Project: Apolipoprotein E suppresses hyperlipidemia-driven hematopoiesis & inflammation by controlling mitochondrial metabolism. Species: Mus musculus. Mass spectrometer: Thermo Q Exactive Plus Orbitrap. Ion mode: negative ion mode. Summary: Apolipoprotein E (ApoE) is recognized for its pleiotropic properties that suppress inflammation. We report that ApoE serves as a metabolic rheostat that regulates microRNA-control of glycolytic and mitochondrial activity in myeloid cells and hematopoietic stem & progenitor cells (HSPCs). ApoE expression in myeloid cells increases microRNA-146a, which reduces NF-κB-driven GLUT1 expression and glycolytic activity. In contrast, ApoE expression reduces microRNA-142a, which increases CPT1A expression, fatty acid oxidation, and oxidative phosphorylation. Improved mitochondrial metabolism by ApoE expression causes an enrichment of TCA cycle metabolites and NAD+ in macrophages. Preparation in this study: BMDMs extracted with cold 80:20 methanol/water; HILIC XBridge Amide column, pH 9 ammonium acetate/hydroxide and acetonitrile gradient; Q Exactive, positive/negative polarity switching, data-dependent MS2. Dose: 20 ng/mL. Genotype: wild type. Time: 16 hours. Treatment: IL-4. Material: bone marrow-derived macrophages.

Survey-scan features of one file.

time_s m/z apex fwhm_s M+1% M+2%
817 184.002 1.2e5 15 - -
817 294.993 8.7e4 14 - -
817 295.005 7.5e4 12 - -
819 247.057 4.0e5 10 - -
819 273.010 3.0e5 14 19 17
819 213.002 2.4e5 14 - -
819 273.023 1.1e5 17 - -
819 293.136 1.1e5 27 - -
819 356.104 8.3e4 19 - -
819 169.000 8.2e4 17 - -
819 235.974 6.6e4 14 - -
819 306.961 6.6e4 12 - -
819 269.039 6.4e4 8 - -
819 229.047 6.3e4 10 - -
819 191.118 6.3e4 19 - -
819 366.887 5.3e4 20 - -
819 310.979 5.3e4 8 - -
819 288.988 4.9e4 10 - -
820 228.976 6.4e4 12 - -
822 141.191 2.3e5 10 - -
822 140.954 1.3e5 46 - -
822 191.295 9.6e4 8 - -
822 285.050 7.4e4 20 - -
822 190.948 5.1e4 10 - -
824 191.011 1.5e5 17 - -
824 158.911 8.0e4 15 - -
824 190.744 6.6e4 17 - -
824 191.032 6.5e4 15 - -
824 191.007 5.3e4 10 - -
826 259.023 4.4e5 14 - -
826 173.009 1.4e5 19 - -
827 111.009 6.2e5 20 5 -
827 191.029 1.5e5 19 - -
827 190.920 6.1e4 17 - -
829 147.030 6.8e5 22 7 -
829 129.020 2.3e5 25 - -
829 122.985 1.3e5 17 - -
829 140.973 1.0e5 41 - -
829 242.093 5.5e4 19 - -
831 218.036 4.2e5 17 - -
